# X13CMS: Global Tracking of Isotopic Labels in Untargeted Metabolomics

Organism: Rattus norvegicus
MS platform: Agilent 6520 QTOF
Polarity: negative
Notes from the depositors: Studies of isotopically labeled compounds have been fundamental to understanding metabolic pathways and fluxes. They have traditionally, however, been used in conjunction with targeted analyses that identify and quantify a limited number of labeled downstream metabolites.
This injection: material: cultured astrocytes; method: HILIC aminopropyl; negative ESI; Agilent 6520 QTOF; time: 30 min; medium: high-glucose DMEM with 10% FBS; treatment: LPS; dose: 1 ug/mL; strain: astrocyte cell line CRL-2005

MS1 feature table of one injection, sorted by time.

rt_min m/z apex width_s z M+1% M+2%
15.43 1254.974 2.5e3 8 - - -
15.45 852.071 3.0e3 14 - - -
15.46 1428.980 3.3e3 10 - - -
15.46 1281.007 3.2e3 82 - - -
15.48 1047.985 3.7e3 12 2 73 -
15.48 198.060 3.5e3 15 - - -
15.48 1089.482 2.6e3 12 - - -
15.48 1075.516 2.5e3 33 - - -
15.48 1105.999 2.4e3 11 - - -
15.49 770.073 4.2e3 38 - - -
15.49 937.490 4.2e3 153 - - -
15.49 540.073 2.9e3 28 - - -
15.49 1024.001 2.4e3 25 - - -
15.51 1212.978 4.0e3 139 - - -
15.51 703.002 3.3e3 39 - - -
15.51 718.041 2.9e3 10 - - -
15.51 1445.982 2.9e3 11 - - -
15.51 1282.972 2.8e3 15 - - -
15.51 939.998 2.8e3 12 2 90 -
15.51 1459.985 2.4e3 8 - - -
15.53 622.072 3.2e3 71 - - -
15.53 1114.505 3.0e3 12 - - -
15.53 727.009 2.9e3 58 - - -
15.54 1066.998 8.3e3 149 - - -
15.54 1319.997 2.8e3 18 - - -
15.54 608.067 2.8e3 36 - - -
15.54 1150.003 2.6e3 17 - - -
15.54 1416.982 2.6e3 71 - - -
15.54 1406.979 2.5e3 11 - - -
15.54 1225.986 2.5e3 14 - - -
15.54 1481.986 2.5e3 13 - - -
15.56 768.012 4.4e3 109 - - -
15.56 786.027 3.9e3 13 - - -
15.56 1159.969 2.9e3 27 - - -
15.56 211.061 2.6e3 5 - - -
15.56 981.503 2.6e3 19 - - -
15.56 1364.978 2.6e3 11 - - -
15.56 911.512 2.4e3 23 - - -
15.57 952.516 2.6e3 32 - - -
15.59 940.011 2.7e3 6 2 104 -
15.59 1535.010 2.6e3 57 - - -
15.59 773.488 2.5e3 11 - - -
15.59 1008.981 2.4e3 11 - - -
15.60 1055.013 4.2e3 88 - - -
15.60 1068.001 3.3e3 128 - - -
15.60 389.111 3.1e3 21 - - -
15.60 1199.997 2.7e3 39 - - -
15.60 1495.003 2.6e3 42 - - -
15.60 1347.494 2.5e3 4 - - -
15.60 1116.517 2.4e3 22 2 102 -
15.62 1014.017 4.9e3 93 - - -
15.62 809.013 4.3e3 87 - - -
15.62 1266.487 2.8e3 25 - - -
15.62 690.071 2.6e3 28 - - -
15.62 1172.479 2.5e3 8 - - -
15.63 1264.993 7.2e3 132 1 81 -
15.63 1101.494 4.3e3 137 2 174 -
15.63 1252.975 3.5e3 140 - - -
15.63 1482.003 2.9e3 60 - - -
15.65 1237.006 4.5e3 108 1 66 -
15.65 1096.016 4.3e3 101 - - -
15.65 786.032 3.9e3 60 - - -
15.65 1387.983 3.4e3 123 - - -
15.65 1440.999 3.3e3 57 - - -
15.65 963.522 2.7e3 37 2 90 -
15.65 1190.001 2.4e3 34 - - -
15.67 1032.012 7.1e3 97 - - -
15.67 337.233 4.1e3 219 - - -
15.67 1167.015 3.8e3 67 - - -
15.67 1196.520 3.3e3 82 - - -
15.67 1256.995 2.4e3 22 - - -
15.68 785.005 8.2e3 129 - - -
15.68 950.012 6.9e3 114 - - -
15.68 1277.998 4.3e3 114 - - -
15.68 896.490 4.2e3 153 - - -
15.68 1289.525 3.3e3 20 - - -
15.68 1265.494 3.3e3 34 - - -
15.68 1022.505 3.2e3 60 - - -
15.68 1282.984 2.6e3 21 - - -
15.68 1307.992 2.4e3 22 - - -
15.68 1593.992 2.4e3 7 - - -
15.70 1072.019 1.0e4 90 - - -
15.70 1072.514 6.5e3 91 - - -
15.70 1142.497 3.7e3 99 - - -
15.70 1178.013 3.5e3 89 - - -
15.70 1183.496 3.5e3 75 - - -
15.70 1034.515 2.8e3 83 - - -
15.70 1322.006 2.5e3 7 - - -
15.71 984.999 1.1e4 153 - - -
15.71 1249.008 3.6e3 98 - - -
15.71 1522.998 3.0e3 55 - - -
15.71 1401.003 2.9e3 83 - - -
15.71 1483.001 2.6e3 40 - - -
15.73 1148.997 5.0e3 138 - - -
15.73 1166.528 4.6e3 82 - - -
15.73 785.505 4.4e3 144 - - -
15.73 1195.515 4.3e3 100 - - -
15.73 1359.001 4.1e3 86 - - -
15.73 1375.987 3.1e3 99 1 107 -
15.73 1510.994 2.9e3 63 - - -
15.73 198.061 2.6e3 9 - - -
15.73 1500.991 2.4e3 13 - - -
15.74 1031.013 1.1e4 96 - - -
15.74 1125.529 5.3e3 79 - - -
15.74 827.021 5.3e3 84 - - -
15.74 891.013 4.8e3 98 2 59 -
15.74 1441.998 3.1e3 61 - - -
15.74 932.515 2.8e3 47 - - -
15.74 91.050 2.7e3 35 - - -
15.76 1207.029 1.0e4 88 - - -
15.76 1130.975 3.8e3 153 - - -
15.76 1248.528 3.6e3 67 - - -
15.76 1359.509 2.9e3 30 - - -
15.76 1330.525 2.7e3 18 - - -
15.76 1307.503 2.7e3 18 - - -
15.76 1540.984 2.5e3 13 - - -
15.76 1063.503 2.4e3 30 - - -
15.78 1100.994 1.2e4 147 - - -
15.78 1289.025 7.5e3 85 - - -
15.78 920.530 7.2e3 83 1 34 -
15.78 868.011 6.6e3 126 - - -
15.78 921.019 4.9e3 84 - - -
15.78 1253.982 4.5e3 121 - - -
15.78 1312.996 3.8e3 68 - - -
15.78 171.035 3.2e3 41 - - -
15.78 1423.999 2.5e3 17 - - -
15.79 1031.514 7.2e3 94 - - -
15.79 1113.514 5.6e3 97 - - -
15.79 838.524 5.1e3 96 - - -
15.79 973.013 4.6e3 96 - - -
15.79 1085.017 4.5e3 104 - - -
15.79 839.010 3.5e3 101 - - -
15.79 1412.011 3.5e3 72 - - -
15.79 1383.000 3.0e3 67 - - -
15.79 1096.514 2.8e3 38 - - -
15.79 773.486 2.5e3 14 - - -
15.81 1154.016 7.5e3 91 - - -
15.81 990.513 7.0e3 98 - - -
15.81 797.515 4.7e3 26 - - -
15.81 1335.984 3.8e3 109 - - -
15.81 1224.497 3.6e3 93 - - -
15.82 1182.994 9.1e3 136 - - -
15.82 908.511 7.0e3 104 - - -
15.82 1003.020 4.7e3 95 - - -
15.82 903.999 3.8e3 143 - - -
15.82 1277.512 3.8e3 70 - - -
15.82 1476.990 2.7e3 19 - - -
15.84 867.009 1.3e4 108 - - -
15.84 1043.530 7.3e3 80 - - -
15.84 932.016 5.4e3 98 - - -
15.84 1346.995 5.3e3 92 1 84 -
15.84 1277.002 5.2e3 114 - - -
15.84 1371.019 4.6e3 86 - - -
15.84 1208.023 4.6e3 98 - - -
15.84 1230.986 4.2e3 145 - - -
15.84 850.512 2.6e3 40 - - -
15.84 1402.001 2.6e3 19 1 90 -
15.85 1318.004 4.8e3 109 - - -
15.85 1155.011 4.8e3 99 - - -
15.85 1019.492 4.5e3 144 - - -
15.85 1453.012 3.6e3 84 1 81 -
15.85 636.037 2.9e3 73 - - -
15.85 1413.003 2.8e3 61 - - -
15.85 1363.994 2.7e3 52 - - -
15.85 1486.988 2.6e3 6 - - -
15.87 991.014 7.1e3 106 2 65 -
15.87 909.014 6.9e3 124 - - -
15.87 1126.031 6.1e3 94 1 40 -
15.87 1248.014 5.5e3 108 - - -
15.87 850.014 5.4e3 91 - - -
15.87 1224.987 4.6e3 137 - - -
15.87 1114.521 4.2e3 95 - - -
15.87 1306.985 4.1e3 131 - - -
15.87 1236.511 4.0e3 98 - - -
15.87 1219.007 3.8e3 82 - - -
15.87 591.034 2.7e3 11 - - -
15.87 657.995 2.6e3 16 - - -
15.88 1166.022 7.1e3 83 - - -
15.88 1195.009 6.9e3 89 1 71 -
15.88 1211.009 2.7e3 31 - - -
15.88 1342.002 2.6e3 48 - - -
15.88 1374.998 2.5e3 28 - - -
15.90 1084.025 1.0e4 86 - - -
15.90 838.014 1.0e4 136 - - -
15.90 867.510 6.2e3 118 - - -
15.90 1207.527 4.1e3 83 - - -
15.90 855.487 3.9e3 159 - - -
15.90 212.064 3.2e3 6 - - -
15.90 1266.500 3.1e3 55 - - -
15.90 1199.017 2.9e3 42 - - -
15.92 949.512 7.5e3 96 1 60 -
15.92 895.986 7.4e3 159 - - -
15.92 1142.990 4.8e3 127 1 57 -
15.92 1154.514 4.6e3 90 - - -
15.92 986.000 3.6e3 135 - - -
15.92 1301.002 3.6e3 79 - - -
15.92 1278.522 2.9e3 37 - - -
15.92 1239.003 2.6e3 30 - - -
15.92 1159.969 2.4e3 6 - - -
15.93 1084.530 6.3e3 83 1 39 -
